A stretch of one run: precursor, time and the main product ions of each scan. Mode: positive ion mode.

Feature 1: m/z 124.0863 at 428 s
{"mz": [124.0831, 123.0712, 124.3159, 124.1431, 124.5421],
 "intensity": [100, 46, 20, 14, 12]}

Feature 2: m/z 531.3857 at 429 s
{"mz": [531.3860, 321.1600, 431.2599, 387.2367, 366.1231, 471.3479, 286.1834, 232.9784, 415.0226, 237.1630, 231.0496, 254.9941, 316.9700, 436.3816, 305.2560, 484.2792, 464.0909, 308.2956, 428.9883, 267.1506, 427.1621, 254.2138],
 "intensity": [100, 12, 11, 11, 10, 10, 10, 10, 8, 8, 7, 7, 7, 7, 7, 7, 7, 7, 7, 7, 7, 6]}

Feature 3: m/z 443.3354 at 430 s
{"mz": [443.3321, 250.9444, 153.1000, 432.7563, 304.2536, 140.0659, 402.7515, 195.0950, 299.2706, 425.7671, 118.0949, 243.0932, 372.3616, 139.9412, 347.2263, 329.1973, 179.0702, 387.1239, 185.9801, 376.9789, 375.1594, 419.8606],
 "intensity": [100, 6, 6, 6, 6, 5, 5, 5, 5, 5, 5, 5, 5, 5, 4, 4, 4, 4, 4, 4, 4, 3]}

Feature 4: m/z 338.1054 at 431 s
{"mz": [295.1615, 308.9002, 290.2166, 316.1995, 125.0288, 274.9960, 240.9130, 243.0312, 281.1284, 314.0963, 321.3031, 332.0674, 336.3192, 338.1072, 298.7035, 214.9133, 308.8618, 315.0517, 270.1225],
 "intensity": [100, 93, 90, 90, 83, 75, 72, 72, 67, 67, 58, 46, 46, 43, 42, 35, 24, 21, 18]}

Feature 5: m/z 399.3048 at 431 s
{"mz": [399.3033, 139.1146, 277.8681, 239.0621, 136.0415, 338.1443, 118.0991, 265.9371, 195.0366, 206.0797, 313.2265, 267.8239, 384.3283, 322.7977, 379.7745, 125.0954, 223.0763, 259.1730, 244.1667, 331.1260, 380.2589, 315.0692],
 "intensity": [100, 16, 16, 15, 15, 15, 14, 13, 12, 12, 12, 11, 11, 10, 10, 10, 10, 10, 10, 10, 9, 8]}

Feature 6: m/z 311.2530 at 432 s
{"mz": [311.2502, 273.0052, 221.1535, 169.8626, 157.0383, 122.1075, 80.9435, 237.2062, 101.0591, 229.0750, 269.8741, 181.1082, 270.2106, 274.0276, 273.8828, 237.2613],
 "intensity": [100, 43, 40, 36, 34, 33, 32, 29, 27, 27, 25, 24, 23, 21, 20, 19]}

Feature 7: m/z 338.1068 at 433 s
{"mz": [338.1035, 335.0736, 308.9143, 226.1301, 336.1771, 87.0458, 217.1163, 143.9913, 298.2330, 277.0239, 174.0464, 221.0354, 294.2198, 297.8830, 194.0552, 89.0715, 292.8880, 310.8564, 313.7617, 247.1017, 319.2753],
 "intensity": [100, 74, 68, 62, 60, 59, 58, 57, 57, 56, 49, 48, 48, 46, 44, 35, 34, 31, 21, 14, 13]}

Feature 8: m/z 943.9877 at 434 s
{"mz": [943.9968, 565.8985, 345.2516, 191.1257, 311.2495, 740.5666, 544.1644, 250.8062, 781.4227, 886.2216, 941.6785, 237.9543, 785.2004, 685.4158, 719.4803, 385.1479, 175.1341, 448.7403, 827.6423, 612.8264, 821.3578, 869.9108],
 "intensity": [100, 47, 43, 41, 41, 38, 37, 37, 36, 36, 36, 30, 30, 30, 30, 29, 28, 28, 26, 25, 25, 25]}

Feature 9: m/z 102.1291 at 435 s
{"mz": [79.0148, 88.0241, 97.0237, 88.1211],
 "intensity": [100, 52, 25, 9]}

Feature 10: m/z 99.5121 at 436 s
{"mz": [99.5097, 90.5296, 90.5088, 97.0119],
 "intensity": [100, 61, 58, 47]}

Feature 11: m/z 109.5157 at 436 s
{"mz": [97.0295, 87.0031, 96.9942, 98.0110, 99.9014, 93.0454, 100.9353, 99.0113],
 "intensity": [100, 91, 88, 77, 64, 60, 35, 31]}

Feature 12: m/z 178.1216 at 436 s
{"mz": [178.1190, 121.0555, 158.9500, 162.0071],
 "intensity": [100, 23, 20, 20]}

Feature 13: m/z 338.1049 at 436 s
{"mz": [338.1076, 323.2625, 316.1538, 157.9491, 283.2725, 335.9148, 258.2844, 123.1224, 165.1214, 331.2096, 313.8851, 97.1039, 184.8893, 275.2501, 336.1918, 187.1940, 111.1177, 193.0818, 329.1939, 287.1197, 313.1952, 97.0667],
 "intensity": [100, 58, 57, 53, 52, 48, 42, 38, 34, 33, 31, 30, 30, 29, 28, 28, 27, 27, 20, 20, 11, 7]}

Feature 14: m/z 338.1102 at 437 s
{"mz": [303.2350, 338.1106, 176.9696, 293.1704, 203.9848, 155.8995, 279.0890, 304.1184, 336.1989, 320.1248, 299.1434, 310.9019, 296.9402, 305.1801, 329.2010, 305.0343, 243.0405, 277.2059, 317.2043, 319.2895, 303.7406],
 "intensity": [100, 100, 92, 88, 85, 82, 80, 63, 60, 57, 55, 49, 45, 42, 42, 37, 35, 29, 29, 29, 26]}

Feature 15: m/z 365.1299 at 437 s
{"mz": [365.1261, 186.0018, 140.1435, 231.0289, 202.0079, 125.0310, 237.0257, 252.8975, 234.9675, 321.6845, 363.2690, 184.0900, 309.2777, 178.9958, 304.1288, 363.2008, 240.9100, 363.3183],
 "intensity": [100, 41, 34, 30, 29, 28, 28, 25, 24, 24, 23, 23, 23, 22, 21, 18, 13, 9]}

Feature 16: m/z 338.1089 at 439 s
{"mz": [214.1682, 133.0810, 129.0484, 336.1155, 296.0198, 272.7824, 262.2066, 295.8523, 227.0400, 210.0860, 298.0549, 247.1207, 215.2547, 284.1735, 277.2294, 283.1523, 272.1294, 221.8611, 314.9252],
 "intensity": [100, 94, 92, 86, 83, 82, 77, 77, 67, 65, 65, 61, 52, 52, 48, 47, 44, 39, 38]}

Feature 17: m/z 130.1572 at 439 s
{"mz": [111.0235, 113.0603, 116.9808, 130.1569, 112.0059],
 "intensity": [100, 97, 76, 67, 24]}

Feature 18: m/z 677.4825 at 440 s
{"mz": [337.1016, 179.1238, 558.1746, 184.0795, 492.1123, 220.1382, 228.0537, 343.9011, 621.9843, 139.0188, 440.7043, 349.2413, 365.1362, 561.5236, 317.2190, 657.5088, 348.2464, 675.5790, 492.0462, 326.9224, 585.1552, 277.1236],
 "intensity": [100, 97, 87, 75, 75, 72, 68, 67, 64, 63, 62, 61, 59, 59, 58, 58, 57, 57, 55, 53, 53, 51]}

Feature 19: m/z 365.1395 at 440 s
{"mz": [244.1020, 187.0012, 90.9728, 143.0984, 323.7599, 334.1723, 340.2062, 163.0260, 349.2933, 272.9762, 264.1739, 344.1703, 227.0910, 296.9441, 347.3270, 321.0828, 190.9005, 217.0200, 336.8960, 319.9013, 322.8448, 161.9845],
 "intensity": [100, 97, 87, 85, 85, 78, 78, 68, 66, 60, 57, 57, 54, 54, 53, 50, 49, 41, 35, 28, 26, 16]}

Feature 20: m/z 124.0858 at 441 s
{"mz": [124.0884, 88.0221, 100.0286, 102.0326],
 "intensity": [100, 24, 24, 18]}

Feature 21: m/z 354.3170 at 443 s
{"mz": [354.3178, 331.2943, 295.2738, 349.3058, 313.2870, 111.0716, 314.2798, 227.1147, 140.1107, 332.3261, 79.0228, 148.0799, 99.0588, 176.1192, 131.0882, 88.9440, 127.0956, 264.2996, 317.6967, 77.0028, 95.0192, 141.1597],
 "intensity": [100, 88, 34, 31, 31, 29, 29, 27, 26, 25, 24, 22, 21, 21, 20, 20, 20, 20, 20, 19, 19, 19]}

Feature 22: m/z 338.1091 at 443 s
{"mz": [336.2509, 224.1322, 338.1061, 225.1254, 331.2241, 262.0808, 170.7993, 171.1425, 194.0857, 197.0882, 320.2850, 265.0887, 137.8749, 311.1931, 336.1736, 297.1664, 156.9687, 284.1464, 336.2836, 247.1111, 238.9917, 235.1169],
 "intensity": [100, 38, 34, 33, 29, 26, 24, 24, 24, 24, 22, 21, 20, 18, 17, 17, 16, 14, 14, 11, 5, 2]}

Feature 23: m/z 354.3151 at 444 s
{"mz": [331.3055, 354.3158, 313.2944, 332.3054, 99.0708, 85.1057, 131.0918, 293.1674, 117.0763, 149.0250, 111.1178, 279.3119, 163.1148, 187.1479, 195.1147, 83.0859, 97.0491, 119.0496, 314.2881, 153.1052, 121.0666, 337.2974],
 "intensity": [100, 81, 43, 32, 26, 25, 25, 23, 22, 21, 21, 21, 20, 20, 20, 20, 20, 18, 18, 18, 17, 17]}

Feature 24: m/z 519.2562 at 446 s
{"mz": [519.2621, 419.2356, 307.1120, 251.0420, 363.1713, 477.8624, 252.0448, 455.9444, 381.3300, 475.3366, 477.2888, 504.2721, 476.2689, 364.1685, 253.0557, 480.4297, 420.6882, 150.9702, 269.0195, 308.1190, 221.1982, 361.7780],
 "intensity": [100, 17, 16, 16, 16, 12, 11, 11, 11, 10, 10, 10, 10, 9, 9, 9, 9, 9, 9, 9, 9, 8]}

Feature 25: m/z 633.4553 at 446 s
{"mz": [633.4561, 520.2709, 140.0707, 615.4996, 519.2709, 630.4952, 321.2036, 611.1688, 325.1274, 187.0010, 363.1670, 270.0247, 290.1424, 631.4041, 174.9893, 630.6118, 315.2920, 567.2672, 322.3268, 428.0511, 528.4706, 233.0093],
 "intensity": [100, 19, 15, 15, 14, 14, 12, 12, 12, 11, 11, 11, 11, 11, 10, 10, 10, 10, 10, 10, 10, 10]}

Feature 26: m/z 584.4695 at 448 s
{"mz": [584.4667, 497.2932, 273.1859, 409.2643, 558.4929, 519.2622, 567.4600, 215.1436, 117.0925, 239.2005, 184.8838, 194.9423, 313.2196, 337.1143, 541.0610, 573.3892, 197.9598, 568.4302, 245.1866, 188.9468, 426.1732, 498.3089],
 "intensity": [100, 47, 37, 35, 34, 33, 32, 32, 31, 30, 29, 29, 29, 28, 28, 27, 25, 25, 25, 24, 24, 24]}

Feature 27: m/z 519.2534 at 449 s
{"mz": [251.0448, 476.2971, 517.3324, 306.1911, 330.1570, 363.1761, 447.2034, 341.9453, 363.2495, 252.0419, 307.7688, 318.1498, 419.2173, 460.4453, 335.1895, 475.2709, 516.4107, 307.0683, 427.0062, 492.3092, 435.2530, 345.1287],
 "intensity": [100, 49, 45, 44, 42, 41, 40, 37, 35, 35, 35, 35, 35, 34, 33, 33, 32, 31, 31, 31, 30, 28]}

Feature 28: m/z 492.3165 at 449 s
{"mz": [475.2948, 251.0476, 364.1743, 419.2296, 363.1639, 252.0537, 350.7649, 209.0091, 469.4984, 357.9948, 307.0992, 171.0979, 310.2884, 476.2932, 477.2705, 479.3775, 299.2702, 442.1563, 446.1740, 364.2321, 280.0591, 355.1382],
 "intensity": [100, 82, 59, 52, 42, 40, 33, 30, 29, 28, 27, 24, 23, 23, 23, 23, 22, 21, 21, 21, 20, 20]}

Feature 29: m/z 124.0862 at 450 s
{"mz": [124.0857, 98.1033, 100.0265, 81.0741],
 "intensity": [100, 31, 28, 12]}

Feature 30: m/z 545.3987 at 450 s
{"mz": [545.3956, 95.0171, 340.9683, 335.2260, 82.9444, 129.0503, 507.1782, 174.0069, 543.3889, 346.8037, 337.1395, 350.9884, 409.0468, 268.0873, 483.3700, 221.0706, 542.4161, 377.2989, 276.8184, 317.8485, 473.1409, 297.0425],
 "intensity": [100, 50, 50, 45, 41, 40, 40, 39, 38, 37, 36, 36, 36, 35, 34, 32, 30, 29, 28, 27, 27, 27]}

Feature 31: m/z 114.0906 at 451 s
{"mz": [114.0935, 101.0112],
 "intensity": [100, 22]}

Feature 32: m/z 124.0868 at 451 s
{"mz": [124.0863, 100.0326],
 "intensity": [100, 36]}

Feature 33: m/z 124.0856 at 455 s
{"mz": [124.0858, 91.0334, 107.0897],
 "intensity": [100, 38, 34]}

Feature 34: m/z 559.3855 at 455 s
{"mz": [136.0532, 556.3576, 96.9159, 548.9692, 275.8175, 307.1524, 354.8878, 319.1084, 220.0465, 261.1001, 556.3904, 227.1895, 519.2795, 215.8411, 270.8680, 424.3778, 473.7860, 479.9198, 475.7959, 557.3615, 352.9058, 227.1176],
 "intensity": [100, 90, 87, 84, 76, 76, 76, 73, 71, 71, 71, 67, 67, 66, 63, 63, 63, 63, 61, 60, 59, 57]}

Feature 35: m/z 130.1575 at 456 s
{"mz": [111.0193, 130.1596, 113.9645],
 "intensity": [100, 74, 18]}

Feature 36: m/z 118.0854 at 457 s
{"mz": [118.0860, 83.0169],
 "intensity": [100, 16]}

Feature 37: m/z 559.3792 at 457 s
{"mz": [309.2671, 496.4557, 315.1610, 329.2585, 543.0882, 537.5018, 190.9056, 285.2329, 430.8065, 546.0106, 277.1693, 280.8984, 488.1372, 557.5302, 513.3665, 170.1114, 501.3665, 430.9138, 159.0751, 168.0513, 448.4575, 241.2154],
 "intensity": [100, 88, 85, 85, 83, 82, 80, 79, 79, 77, 73, 73, 71, 71, 70, 68, 67, 65, 64, 64, 62, 61]}

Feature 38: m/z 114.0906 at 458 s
{"mz": [114.0904, 78.0826],
 "intensity": [100, 29]}

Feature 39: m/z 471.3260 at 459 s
{"mz": [471.3244, 291.1485, 456.2621, 168.0358, 192.9600, 331.2128, 178.9797, 341.1263, 148.9834, 215.9665, 400.8585, 368.9475, 433.3766, 449.2997, 221.0352, 369.3409, 469.2877, 469.3221, 346.7780, 172.1110, 203.0601, 335.1388],
 "intensity": [100, 16, 16, 13, 13, 13, 13, 12, 11, 11, 11, 11, 11, 11, 10, 10, 10, 10, 9, 9, 8, 8]}

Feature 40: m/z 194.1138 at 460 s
{"mz": [194.1163, 133.9283, 143.9721, 166.0856, 149.9604, 178.2172, 109.0756, 147.9346, 162.9875, 114.0536, 136.0716, 151.9436, 175.9555],
 "intensity": [100, 79, 74, 67, 58, 57, 56, 51, 51, 48, 47, 47, 42]}

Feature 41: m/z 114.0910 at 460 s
{"mz": [114.0914, 96.0839],
 "intensity": [100, 35]}

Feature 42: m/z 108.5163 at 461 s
{"mz": [87.0049, 96.0119, 98.0159],
 "intensity": [100, 63, 51]}

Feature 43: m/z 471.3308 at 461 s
{"mz": [471.3288, 140.0728, 133.0807, 448.2132, 469.3394, 468.3580, 249.1807, 309.8161, 469.2489, 410.8018, 287.1833, 376.8552, 369.2034, 255.1277, 290.9145, 313.0787, 469.3954, 468.9217, 200.9778, 326.9719, 365.3556, 413.2633],
 "intensity": [100, 22, 21, 18, 17, 16, 16, 16, 15, 15, 14, 14, 14, 14, 14, 14, 13, 13, 12, 12, 11, 10]}

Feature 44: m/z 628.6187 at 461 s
{"mz": [321.3258, 308.2935, 391.3751, 322.3335, 626.5131, 626.3383, 328.0404, 269.2507, 319.3221, 396.2589, 399.0814, 304.8605, 233.1820, 531.9945, 394.9225, 301.1752, 489.3016, 613.0909, 626.4727, 181.9412, 307.2915, 359.0565],
 "intensity": [100, 88, 71, 67, 67, 66, 64, 58, 55, 55, 50, 50, 48, 44, 42, 41, 41, 41, 41, 40, 40, 40]}

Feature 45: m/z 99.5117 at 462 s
{"mz": [88.0203, 97.0052, 80.9400],
 "intensity": [100, 94, 81]}

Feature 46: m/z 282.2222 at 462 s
{"mz": [282.2207, 211.1300, 227.1416, 243.1366, 265.2408, 177.1601, 222.2133, 210.1210, 207.2028, 248.2436, 216.0134, 260.8914, 91.1187, 264.2122, 232.8909, 198.0857, 223.0942],
 "intensity": [100, 27, 15, 15, 14, 14, 13, 13, 12, 12, 12, 10, 9, 9, 8, 8, 7]}

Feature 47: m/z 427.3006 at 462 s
{"mz": [427.3026, 129.0528, 361.7816, 244.8289, 311.9018, 101.0571, 345.2918, 153.1031, 284.8102, 363.8262, 389.2703, 351.2050, 407.3485, 253.2517, 267.0536, 424.7833, 386.2405, 221.0414, 345.3324, 405.7692, 409.3087, 425.2861],
 "intensity": [100, 22, 19, 18, 17, 17, 17, 16, 16, 16, 16, 15, 15, 15, 15, 15, 14, 14, 14, 14, 13, 13]}

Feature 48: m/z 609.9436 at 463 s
{"mz": [117.0903, 256.1164, 272.1422, 233.1670, 139.1077, 273.1761, 505.3406, 518.8583, 267.1121, 465.3346, 607.8753, 499.8679, 407.8461, 300.8685, 333.0898, 422.1570, 447.2924, 208.8945, 588.0189, 306.9468, 355.3298, 462.6968],
 "intensity": [100, 59, 59, 55, 53, 51, 47, 47, 46, 46, 45, 44, 41, 41, 41, 40, 40, 38, 37, 36, 35, 35]}

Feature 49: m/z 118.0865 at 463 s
{"mz": [118.0830, 75.6084, 88.6742],
 "intensity": [100, 40, 33]}

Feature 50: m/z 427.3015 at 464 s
{"mz": [427.3076, 241.2127, 257.1675, 311.3020, 264.8689, 355.2402, 228.0985, 191.1724, 391.3561, 226.9561, 298.8584, 425.2776, 342.7664, 200.8626, 277.8950, 425.4969, 425.2017, 277.9215, 284.8004, 420.3459],
 "intensity": [100, 24, 22, 22, 20, 19, 17, 16, 15, 12, 12, 12, 11, 10, 7, 7, 6, 5, 4, 4]}

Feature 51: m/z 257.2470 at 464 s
{"mz": [257.2489, 103.0836, 222.9965, 215.8872, 168.1778, 221.1154, 172.0253, 207.8817, 188.9252, 98.1075, 135.1205, 233.9085, 97.1040, 161.0976, 77.0046, 185.8719, 147.0827],
 "intensity": [100, 53, 45, 44, 43, 43, 41, 38, 37, 36, 36, 35, 34, 33, 28, 24, 23]}

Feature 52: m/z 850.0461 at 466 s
{"mz": [807.9827, 850.0370, 296.2210, 655.9641, 808.9699, 175.9950, 250.9159, 831.4709, 847.6201, 184.9567, 349.2251, 319.9325, 187.1095, 240.9746, 583.9329, 168.0950, 329.9730, 490.1814, 285.2965, 846.4527, 440.9995, 584.9614],
 "intensity": [100, 61, 32, 32, 29, 28, 25, 24, 24, 24, 24, 24, 23, 22, 22, 22, 22, 22, 22, 21, 20, 20]}

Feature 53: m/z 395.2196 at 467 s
{"mz": [372.2121, 349.1847, 395.2213, 351.1898, 393.3019, 374.2143, 369.1940, 367.2088, 372.0815, 331.1944, 158.9899, 347.1818, 327.0978, 324.1456, 225.0462, 337.1106, 199.0212, 200.9919, 273.1103, 130.9953, 169.0419, 340.3632],
 "intensity": [100, 88, 86, 62, 61, 58, 58, 57, 57, 56, 55, 55, 53, 52, 52, 52, 51, 51, 51, 49, 49, 49]}

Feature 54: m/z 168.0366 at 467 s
{"mz": [168.0327, 151.0098, 123.9043, 151.1508, 144.0032, 133.0624, 151.0750],
 "intensity": [100, 96, 42, 41, 37, 36, 20]}

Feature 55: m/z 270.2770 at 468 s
{"mz": [270.2794, 155.0719, 230.9960, 228.1257, 247.1770, 252.2060, 235.0867],
 "intensity": [100, 16, 16, 13, 12, 11, 10]}

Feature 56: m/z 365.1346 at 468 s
{"mz": [365.1308, 125.0312, 149.1294, 180.8866, 226.9426, 175.0736, 279.1326, 363.2562, 347.3158, 95.0833, 123.0387, 117.0948, 318.1366, 363.2847, 363.1786, 261.9974, 330.8229, 124.9334, 303.1109, 89.0604, 363.3378, 331.2678],
 "intensity": [100, 42, 42, 40, 39, 37, 35, 34, 32, 30, 28, 27, 26, 26, 25, 24, 24, 23, 23, 22, 22, 17]}

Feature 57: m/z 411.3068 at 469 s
{"mz": [411.3095, 409.3168, 172.1147, 153.1124, 396.4096, 409.2420, 209.0698, 232.0180, 409.3690, 393.3206, 156.1429, 123.1201, 281.2418, 409.2111, 190.9002, 342.8875, 333.9247, 192.1436, 306.8110, 352.0511, 253.1093, 172.9075],
 "intensity": [100, 11, 10, 10, 9, 9, 9, 9, 9, 8, 8, 8, 8, 7, 7, 7, 7, 7, 6, 6, 6, 6]}

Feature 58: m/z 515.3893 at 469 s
{"mz": [515.3857, 441.1126, 428.1866, 287.2375, 95.0870, 248.9425, 356.1209, 513.4388, 473.3621, 357.2134, 199.1671, 233.1488, 369.2113, 340.0297, 474.8077, 513.1371, 431.2483, 445.1634, 341.2000, 107.9657, 353.8774, 513.2722],
 "intensity": [100, 15, 14, 13, 13, 12, 12, 12, 11, 10, 10, 10, 10, 9, 9, 9, 9, 9, 8, 8, 8, 8]}

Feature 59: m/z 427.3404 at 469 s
{"mz": [427.3383, 228.0803, 311.1334, 419.1562, 369.2304, 151.9780, 356.4136, 184.1602, 230.8597, 116.1008, 425.2961, 137.0079, 280.2459, 353.1784, 362.9319, 154.9306, 409.2685, 331.1950, 210.1174, 235.1016, 366.2456, 226.9589],
 "intensity": [100, 21, 20, 17, 17, 16, 16, 15, 15, 15, 14, 14, 14, 14, 14, 13, 13, 13, 13, 13, 13, 12]}

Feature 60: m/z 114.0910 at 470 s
{"mz": [114.0883, 102.5111, 112.0794],
 "intensity": [100, 31, 7]}

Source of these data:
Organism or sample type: Homo sapiens
Instrument: maXis
Material: skin swab, pinky finger
Extract: ethanol-water (1:1)
Method: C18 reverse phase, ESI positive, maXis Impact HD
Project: Forensic study, swabs of hands and objects, 80 volunteers.
Keywords: Forensic, Objects, Human habitat, Hands, Skin, Swab
